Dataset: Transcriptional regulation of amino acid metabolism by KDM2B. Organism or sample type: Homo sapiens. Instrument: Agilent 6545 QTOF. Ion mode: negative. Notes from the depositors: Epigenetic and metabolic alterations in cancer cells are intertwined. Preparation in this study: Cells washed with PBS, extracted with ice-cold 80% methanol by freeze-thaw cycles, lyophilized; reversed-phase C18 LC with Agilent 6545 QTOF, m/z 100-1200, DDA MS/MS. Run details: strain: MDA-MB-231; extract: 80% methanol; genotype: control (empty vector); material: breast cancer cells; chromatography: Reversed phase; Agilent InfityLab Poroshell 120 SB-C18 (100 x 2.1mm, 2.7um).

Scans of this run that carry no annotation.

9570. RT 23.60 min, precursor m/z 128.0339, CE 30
128.0333 100 | 71.5835 36 | 55.2222 21 | 84.4682 18 | 117.9914 17 | 100.4869 16 | 111.5556 16

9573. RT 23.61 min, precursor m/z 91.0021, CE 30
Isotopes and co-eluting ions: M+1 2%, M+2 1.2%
72.4384 100 | 63.7164 69 | 57.9041 68

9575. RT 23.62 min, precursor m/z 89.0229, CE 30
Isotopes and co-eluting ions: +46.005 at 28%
89.0227 100 | 60.9917 9 | 59.0126 8 | 72.9918 6 | 73.1067 3

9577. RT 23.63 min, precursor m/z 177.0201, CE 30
101.0039 100 | 146.0246 27 | 175.0044 19 | 133.0297 16 | 100.0071 10 | 177.0199 9 | 78.9576 6 | 141.8677 5 | 131.0143 4 | 134.0249 3 | 132.0341 2 | 112.9999 2 | 158.9251 2 | 92.9941 2

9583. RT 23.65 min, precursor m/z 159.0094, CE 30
159.0088 100 | 101.0039 15 | 130.9827 6 | 100.0071 6 | 115.0193 2 | 71.8820 1 | 72.9918 1 | 141.8660 1 | 116.0037 1 | 102.9871 1 | 92.0261 1 | 88.0806 1 | 60.0795 1 | 62.0026 1

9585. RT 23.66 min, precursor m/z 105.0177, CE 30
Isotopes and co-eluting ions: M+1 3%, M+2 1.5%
105.0181 100 | 72.9919 53 | 59.0121 16 | 75.0070 10 | 71.9960 4

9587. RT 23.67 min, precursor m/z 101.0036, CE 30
101.0038 100 | 72.1091 9 | 51.1596 6 | 59.4754 5

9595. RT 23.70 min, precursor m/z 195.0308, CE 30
160.8408 100 | 130.9912 5 | 89.0036 4 | 61.0089 2 | 193.0158 2 | 116.9984 2 | 190.9995 2 | 195.0306 2 | 158.8454 2 | 75.0070 2 | 162.8384 1 | 92.9278 1

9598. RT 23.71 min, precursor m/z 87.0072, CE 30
87.0069 100 | 61.7128 21 | 68.8029 20 | 83.9266 19

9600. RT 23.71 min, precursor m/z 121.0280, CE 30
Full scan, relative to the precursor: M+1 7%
121.0284 100 | 71.6151 3 | 119.1154 2 | 94.0284 2 | 67.4999 2 | 79.1964 2

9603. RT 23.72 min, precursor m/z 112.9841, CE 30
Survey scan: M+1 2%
68.9945 100 | 112.9840 6 | 69.9978 1

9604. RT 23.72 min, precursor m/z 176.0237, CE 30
101.0040 100 | 146.0247 60 | 146.9598 34 | 100.0072 33 | 133.0300 14 | 131.0144 8 | 145.0293 8 | 174.0079 6 | 72.9919 6 | 118.9651 5 | 78.9576 4 | 132.0341 4 | 75.0070 3 | 158.9251 2
